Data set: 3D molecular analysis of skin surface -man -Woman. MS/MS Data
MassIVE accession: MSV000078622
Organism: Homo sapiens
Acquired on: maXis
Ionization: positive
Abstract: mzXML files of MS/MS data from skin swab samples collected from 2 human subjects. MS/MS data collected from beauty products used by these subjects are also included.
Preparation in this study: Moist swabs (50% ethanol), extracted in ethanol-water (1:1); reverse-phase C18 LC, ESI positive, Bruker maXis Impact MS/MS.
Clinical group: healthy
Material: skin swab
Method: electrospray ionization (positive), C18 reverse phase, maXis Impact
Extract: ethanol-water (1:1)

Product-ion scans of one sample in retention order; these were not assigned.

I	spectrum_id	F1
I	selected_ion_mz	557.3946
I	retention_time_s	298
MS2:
[124.082, 63] [129.059, 59] [217.163, 78]
[227.123, 62] [229.269, 62] [270.999, 62]
[280.156, 67] [305.688, 60] [361.116, 62]
[369.282, 62] [372.151, 69] [479.981, 74]
[480.256, 59] [516.720, 63] [521.344, 63]
[539.356, 66] [546.207, 74] [555.282, 100]
$$$$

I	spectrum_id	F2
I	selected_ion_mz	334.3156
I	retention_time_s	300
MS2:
[137.053, 19] [171.113, 21] [195.052, 23]
[217.911, 19] [223.023, 19] [226.235, 21]
[242.245, 20] [243.243, 20] [268.273, 22]
[280.265, 20] [297.202, 18] [298.279, 19]
[299.299, 21] [316.285, 100] [317.287, 37]
[318.287, 19] [327.151, 25] [332.286, 18]
$$$$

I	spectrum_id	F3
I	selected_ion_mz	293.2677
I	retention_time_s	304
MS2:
[95.053, 18] [101.059, 19] [103.039, 18]
[152.148, 25] [160.130, 100] [160.168, 21]
[165.093, 22] [166.916, 18] [199.013, 27]
[217.069, 22] [222.124, 23] [229.085, 26]
[245.190, 28] [252.109, 25] [277.193, 19]
[277.202, 19] [279.850, 26] [291.185, 20]
$$$$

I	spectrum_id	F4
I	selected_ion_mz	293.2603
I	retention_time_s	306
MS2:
[132.090, 41] [133.907, 38] [140.108, 37]
[160.130, 100] [160.157, 43] [164.115, 33]
[165.129, 68] [179.107, 48] [189.089, 48]
[203.062, 35] [204.084, 32] [205.055, 39]
[223.142, 36] [251.030, 31] [273.221, 39]
[275.195, 40] [277.222, 36] [291.154, 37]
$$$$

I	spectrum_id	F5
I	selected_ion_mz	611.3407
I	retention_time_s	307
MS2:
[113.065, 71] [117.998, 68] [211.079, 63]
[211.878, 69] [305.197, 61] [315.292, 60]
[328.206, 57] [336.029, 60] [337.033, 100]
[478.320, 62] [531.557, 60] [541.310, 60]
[554.413, 62] [582.793, 71] [591.332, 58]
[591.362, 58] [595.332, 81] [609.370, 87]
$$$$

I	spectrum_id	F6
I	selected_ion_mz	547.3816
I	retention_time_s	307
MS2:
[155.108, 44] [180.958, 57] [203.067, 47]
[203.127, 42] [217.145, 42] [224.983, 48]
[233.187, 42] [241.805, 42] [277.186, 47]
[360.248, 46] [387.243, 46] [421.698, 46]
[443.267, 44] [493.335, 43] [508.994, 48]
[509.322, 42] [529.331, 100] [529.350, 50]
$$$$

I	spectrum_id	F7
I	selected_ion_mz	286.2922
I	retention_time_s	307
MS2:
[125.061, 33] [131.001, 38] [132.896, 52]
[140.988, 38] [196.181, 47] [201.062, 47]
[224.881, 35] [226.193, 43] [230.107, 57]
[233.242, 41] [240.127, 50] [249.248, 38]
[267.137, 60] [267.185, 34] [268.263, 100]
[269.264, 41] [271.224, 44] [284.298, 42]
$$$$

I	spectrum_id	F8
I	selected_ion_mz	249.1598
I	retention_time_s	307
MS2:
[117.072, 89] [130.076, 100] [158.968, 25]
[188.023, 84] [191.116, 55] [206.090, 70]
$$$$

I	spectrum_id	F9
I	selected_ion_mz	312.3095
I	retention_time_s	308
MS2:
[106.090, 66] [123.117, 59] [151.151, 54]
[171.101, 59] [176.124, 50] [191.161, 55]
[227.056, 67] [227.119, 50] [231.210, 50]
[244.032, 51] [253.223, 60] [254.249, 100]
[259.147, 61] [269.138, 58] [272.278, 56]
[276.262, 62] [294.276, 51] [298.271, 73]
$$$$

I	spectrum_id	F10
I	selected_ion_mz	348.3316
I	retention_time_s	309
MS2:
[102.995, 44] [105.073, 40] [125.059, 36]
[136.123, 31] [154.032, 31] [162.841, 41]
[183.098, 33] [194.169, 37] [216.181, 37]
[218.173, 37] [241.078, 47] [243.166, 36]
[248.178, 37] [312.289, 37] [328.167, 36]
[328.272, 35] [330.298, 100] [330.323, 37]
$$$$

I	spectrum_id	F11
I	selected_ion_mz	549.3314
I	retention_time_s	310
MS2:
[118.009, 58] [249.109, 63] [251.124, 57]
[265.134, 60] [267.153, 65] [277.143, 71]
[309.174, 60] [327.087, 62] [338.215, 60]
[357.209, 73] [387.118, 67] [445.290, 54]
[490.294, 55] [505.118, 54] [528.310, 58]
[546.360, 54] [547.313, 100] [547.348, 99]
$$$$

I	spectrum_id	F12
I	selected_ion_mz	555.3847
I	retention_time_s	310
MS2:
[169.101, 47] [187.083, 50] [229.151, 59]
[241.143, 42] [271.785, 40] [281.136, 45]
[286.052, 40] [325.157, 45] [326.166, 50]
[376.035, 51] [399.220, 48] [492.867, 40]
[499.258, 45] [523.340, 41] [538.366, 42]
[552.324, 43] [553.290, 100] [553.336, 44]
$$$$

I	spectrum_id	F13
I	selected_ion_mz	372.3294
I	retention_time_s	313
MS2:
[128.826, 46] [165.121, 33] [171.100, 30]
[209.115, 33] [253.216, 34] [254.213, 32]
[254.244, 47] [255.244, 30] [267.270, 32]
[279.231, 34] [282.155, 31] [296.143, 37]
[308.083, 43] [311.263, 34] [313.214, 100]
[314.226, 37] [325.135, 47] [370.720, 42]
$$$$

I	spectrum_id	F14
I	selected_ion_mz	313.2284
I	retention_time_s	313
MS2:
[121.066, 49] [121.105, 56] [135.045, 54]
[137.125, 49] [138.092, 42] [144.911, 56]
[155.103, 40] [160.069, 36] [197.122, 52]
[219.100, 40] [249.236, 55] [254.250, 38]
[257.193, 41] [260.212, 41] [277.219, 41]
[282.328, 54] [311.161, 100] [311.257, 48]
$$$$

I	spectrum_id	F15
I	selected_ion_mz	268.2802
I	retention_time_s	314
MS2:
[97.082, 65] [135.003, 58] [156.970, 94]
[174.067, 36] [195.015, 76] [197.186, 67]
[199.872, 100] [206.256, 73] [223.172, 56]
[227.140, 71] [250.116, 89] [250.251, 33]
[252.115, 65] [266.142, 89]
$$$$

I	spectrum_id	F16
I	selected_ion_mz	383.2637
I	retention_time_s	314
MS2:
[145.821, 21] [153.058, 37] [167.109, 25]
[212.960, 27] [229.148, 27] [259.102, 36]
[267.169, 25] [282.031, 28] [302.834, 20]
[313.190, 23] [327.742, 24] [329.166, 27]
[353.079, 25] [356.190, 24] [358.262, 28]
[381.180, 28] [381.258, 100] [381.340, 23]
$$$$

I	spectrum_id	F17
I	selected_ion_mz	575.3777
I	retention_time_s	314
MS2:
[123.081, 39] [143.099, 38] [153.090, 41]
[155.100, 44] [177.929, 49] [228.128, 37]
[267.157, 37] [369.222, 66] [371.218, 39]
[386.229, 41] [387.234, 100] [388.242, 66]
[389.242, 37] [398.246, 39] [551.703, 43]
[557.333, 64] [573.319, 47] [573.359, 45]
$$$$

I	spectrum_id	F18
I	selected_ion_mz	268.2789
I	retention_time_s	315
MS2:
[117.859, 55] [122.982, 43] [135.015, 83]
[153.097, 100] [195.174, 62] [205.009, 58]
[210.080, 78] [223.106, 75] [228.931, 72]
[234.155, 52] [239.899, 83] [249.144, 80]
$$$$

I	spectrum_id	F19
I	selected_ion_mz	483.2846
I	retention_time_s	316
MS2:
[129.074, 43] [157.102, 48] [177.128, 59]
[229.808, 45] [257.196, 47] [268.270, 61]
[279.224, 47] [295.144, 44] [298.951, 49]
[321.207, 44] [339.201, 43] [406.092, 52]
[411.201, 47] [429.041, 47] [460.740, 45]
[467.803, 48] [474.767, 47] [481.244, 100]
$$$$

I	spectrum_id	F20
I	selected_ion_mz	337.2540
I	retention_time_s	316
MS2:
[145.000, 57] [153.129, 46] [191.020, 49]
[209.135, 70] [211.878, 66] [225.153, 46]
[227.080, 49] [242.062, 56] [245.193, 43]
[248.052, 73] [257.075, 53] [270.092, 47]
[280.209, 59] [294.242, 66] [297.703, 65]
[319.223, 44] [321.724, 53] [335.220, 100]
$$$$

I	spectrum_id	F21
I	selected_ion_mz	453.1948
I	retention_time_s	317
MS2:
[92.952, 51] [112.042, 69] [168.220, 63]
[203.147, 69] [205.080, 51] [229.124, 60]
[251.131, 64] [263.203, 53] [266.178, 49]
[280.173, 49] [369.201, 52] [383.021, 49]
[385.373, 53] [393.349, 58] [424.392, 51]
[434.251, 58] [449.263, 58] [451.263, 100]
$$$$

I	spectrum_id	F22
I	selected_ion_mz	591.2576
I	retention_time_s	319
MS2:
[137.061, 42] [151.073, 41] [203.107, 100]
[239.992, 42] [245.131, 62] [247.059, 75]
[251.153, 43] [265.076, 63] [274.153, 47]
[332.225, 42] [374.204, 43] [387.251, 44]
[393.227, 46] [417.236, 43] [471.068, 50]
[527.273, 43] [535.337, 44] [589.340, 56]
$$$$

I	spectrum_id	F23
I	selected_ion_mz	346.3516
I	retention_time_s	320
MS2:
[86.061, 60] [102.090, 51] [131.085, 45]
[133.165, 67] [139.038, 60] [181.121, 52]
[203.187, 38] [205.092, 57] [206.165, 44]
[217.142, 42] [217.195, 62] [245.202, 55]
[267.202, 52] [275.159, 62] [284.305, 58]
[285.296, 52] [308.296, 41] [326.198, 100]
$$$$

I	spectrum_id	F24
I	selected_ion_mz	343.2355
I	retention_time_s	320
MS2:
[101.059, 78] [147.047, 94] [149.090, 70]
[171.108, 100] [183.871, 68] [189.116, 73]
[205.117, 70] [248.941, 65] [253.211, 83]
[255.060, 92] [256.132, 97] [261.102, 68]
[263.196, 63] [281.243, 67] [285.047, 65]
[293.004, 81] [325.254, 73] [341.262, 84]
$$$$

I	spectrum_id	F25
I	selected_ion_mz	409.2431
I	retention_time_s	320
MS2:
[111.052, 28] [118.836, 27] [258.101, 40]
[304.090, 39] [307.109, 31] [322.771, 39]
[346.963, 32] [363.180, 35] [370.966, 29]
[373.269, 35] [376.140, 43] [377.859, 46]
[380.276, 50] [402.183, 35] [407.164, 35]
[407.239, 100] [407.364, 46] [409.243, 66]
$$$$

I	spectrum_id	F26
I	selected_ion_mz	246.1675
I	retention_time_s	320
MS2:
[125.097, 83] [147.063, 94] [154.074, 60]
[157.100, 94] [167.107, 83] [177.876, 49]
[178.988, 60] [184.982, 64] [185.047, 58]
[185.116, 100] [201.183, 100] [202.948, 70]
[207.109, 83] [228.011, 75] [229.215, 74]
$$$$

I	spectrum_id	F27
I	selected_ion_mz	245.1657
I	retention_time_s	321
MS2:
[128.066, 70] [137.046, 63] [154.984, 72]
[158.124, 72] [158.981, 90] [160.006, 85]
[178.134, 60] [185.118, 62] [193.122, 70]
[198.909, 80] [210.052, 88] [219.070, 78]
[226.155, 100] [231.162, 73] [241.112, 95]
[242.964, 43] [243.048, 63] [243.286, 85]
$$$$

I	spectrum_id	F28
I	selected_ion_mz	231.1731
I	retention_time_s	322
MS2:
[83.893, 32] [138.818, 26] [139.075, 69]
[140.073, 7] [147.987, 26] [157.809, 29]
[185.117, 100] [193.003, 11] [193.105, 50]
[203.129, 32] [204.131, 56] [205.234, 9]
[216.094, 25] [222.109, 42] [229.267, 46]
$$$$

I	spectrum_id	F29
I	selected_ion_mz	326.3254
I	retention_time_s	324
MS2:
[99.080, 24] [112.993, 23] [149.132, 24]
[155.004, 30] [173.115, 21] [205.120, 20]
[235.164, 22] [242.121, 27] [253.147, 22]
[266.061, 27] [266.292, 25] [268.264, 28]
[269.187, 21] [279.234, 25] [285.289, 22]
[296.304, 24] [308.296, 100] [320.166, 28]
$$$$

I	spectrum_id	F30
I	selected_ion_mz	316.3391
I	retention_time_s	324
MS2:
[89.087, 94] [99.047, 86] [106.086, 67]
[128.068, 100] [155.182, 78] [207.063, 96]
[225.072, 69] [256.266, 96] [257.146, 88]
[270.020, 71] [270.138, 96] [273.155, 69]
[279.234, 82] [282.292, 88] [297.154, 78]
[300.282, 90] [301.219, 86] [312.982, 71]
$$$$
